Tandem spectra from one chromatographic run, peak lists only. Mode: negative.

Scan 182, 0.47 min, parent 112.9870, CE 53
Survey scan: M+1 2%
Major (> 15 %): m/z 68.9958
Minor (≤ 15 %): m/z 95.9535	112.9870

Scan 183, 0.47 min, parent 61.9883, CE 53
Major (> 15 %): m/z 61.9884

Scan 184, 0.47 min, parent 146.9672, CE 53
Major (> 15 %): m/z 61.9883

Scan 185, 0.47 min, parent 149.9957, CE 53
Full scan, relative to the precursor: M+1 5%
Major (> 15 %): m/z 60.9564	100.0629	106.0057	138.9709	149.9961

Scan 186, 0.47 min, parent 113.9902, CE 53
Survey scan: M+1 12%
Major (> 15 %): m/z 68.9958	69.9992	77.9947	91.9917

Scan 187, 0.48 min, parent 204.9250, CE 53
Major (> 15 %): m/z 61.9884	91.9908
Minor (≤ 15 %): m/z 63.0739	101.1165	115.9610	153.9675

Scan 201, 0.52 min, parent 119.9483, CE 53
Major (> 15 %): m/z 61.9883
Minor (≤ 15 %): m/z 53.2195	54.6757	91.9897	99.0140	100.4774

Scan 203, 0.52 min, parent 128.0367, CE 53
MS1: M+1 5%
Major (> 15 %): m/z 128.0368
Minor (≤ 15 %): m/z 56.8914	73.0820	81.9357

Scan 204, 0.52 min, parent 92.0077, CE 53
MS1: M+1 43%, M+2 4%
Major (> 15 %): m/z 57.0251	60.0030	70.8431

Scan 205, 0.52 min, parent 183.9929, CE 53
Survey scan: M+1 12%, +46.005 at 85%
Major (> 15 %): m/z 68.9959	69.9993	113.9908
Minor (≤ 15 %): m/z 91.9931	112.9869

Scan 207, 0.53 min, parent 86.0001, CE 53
Major (> 15 %): m/z 86.0003
Minor (≤ 15 %): m/z 50.7959	51.9289	71.4320	80.0637

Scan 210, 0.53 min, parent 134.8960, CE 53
Major (> 15 %): m/z 65.0147	92.0264	99.9268	134.8960
Minor (≤ 15 %): m/z 91.9931

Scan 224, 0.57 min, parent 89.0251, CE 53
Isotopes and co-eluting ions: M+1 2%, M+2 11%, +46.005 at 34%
Major (> 15 %): m/z 89.0252
Minor (≤ 15 %): m/z 51.8572	56.4519	79.8190

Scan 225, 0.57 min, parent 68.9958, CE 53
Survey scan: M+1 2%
Major (> 15 %): m/z 50.4140	57.2278	58.7791

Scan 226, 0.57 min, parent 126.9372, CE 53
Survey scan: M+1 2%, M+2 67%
Major (> 15 %): m/z 82.9466
Minor (≤ 15 %): m/z 50.9528	82.5310	89.6449

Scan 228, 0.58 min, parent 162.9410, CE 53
Major (> 15 %): m/z 61.9884
Minor (≤ 15 %): m/z 71.0125	91.9909	160.8165

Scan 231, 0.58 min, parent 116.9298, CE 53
Major (> 15 %): m/z 73.0296	99.9270	116.9301
Minor (≤ 15 %): m/z 58.9003	91.9897

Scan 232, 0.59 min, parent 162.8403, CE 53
Major (> 15 %): m/z 61.9883	162.8408
Minor (≤ 15 %): m/z 91.9915	118.1258

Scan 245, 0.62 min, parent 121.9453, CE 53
Major (> 15 %): m/z 61.9884
Minor (≤ 15 %): m/z 50.7886	56.6378	56.8316	59.1408	62.7980	74.4163

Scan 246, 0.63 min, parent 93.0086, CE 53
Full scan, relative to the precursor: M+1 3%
Major (> 15 %): m/z 64.0067	65.0147	65.9982	93.0104

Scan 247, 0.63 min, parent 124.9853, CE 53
Major (> 15 %): m/z 61.9884	96.9616
Minor (≤ 15 %): m/z 56.1018	73.2517

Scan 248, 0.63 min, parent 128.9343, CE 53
Major (> 15 %): m/z 51.1199	57.1269	64.2060	66.4525	80.0199	84.9439	99.9267	105.3189

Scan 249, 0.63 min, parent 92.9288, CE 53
Major (> 15 %): m/z 52.8661	56.3761	65.0148	72.7513	92.9291

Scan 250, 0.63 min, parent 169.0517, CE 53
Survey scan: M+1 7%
Major (> 15 %): m/z 56.9587	83.0145	85.0302	169.0516

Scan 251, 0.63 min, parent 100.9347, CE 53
Major (> 15 %): m/z 50.0194	54.6641	57.9124	69.3614	82.3674	92.6366

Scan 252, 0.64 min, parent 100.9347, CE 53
Major (> 15 %): m/z 59.0138	61.9882	65.9082	77.8769	91.9915

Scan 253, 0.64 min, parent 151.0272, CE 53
Major (> 15 %): m/z 77.0969	91.9933	125.9742	151.0268

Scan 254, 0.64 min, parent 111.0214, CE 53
Major (> 15 %): m/z 63.9859	80.0845	93.9353	111.0217

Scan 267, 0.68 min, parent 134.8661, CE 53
Major (> 15 %): m/z 65.0145	92.0263	99.9267	134.8668
Minor (≤ 15 %): m/z 74.9030	87.8834

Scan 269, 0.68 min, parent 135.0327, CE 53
Major (> 15 %): m/z 65.0145	91.9912	92.0265	99.9270	135.0329
Minor (≤ 15 %): m/z 53.9010	64.0967	73.9884

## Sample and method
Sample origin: Mus musculus
MS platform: Thermo Q Exactive Orbitrap
This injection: material: duodenum intestinal content; treatment: vehicle (saline); time: 4 h after injection; chromatography: HILIC; Merck SeQuant ZIC-HILIC (150 x 2.1 mm, 5 µm); sample source: Intestinal content; treatment group: Vehicle
Data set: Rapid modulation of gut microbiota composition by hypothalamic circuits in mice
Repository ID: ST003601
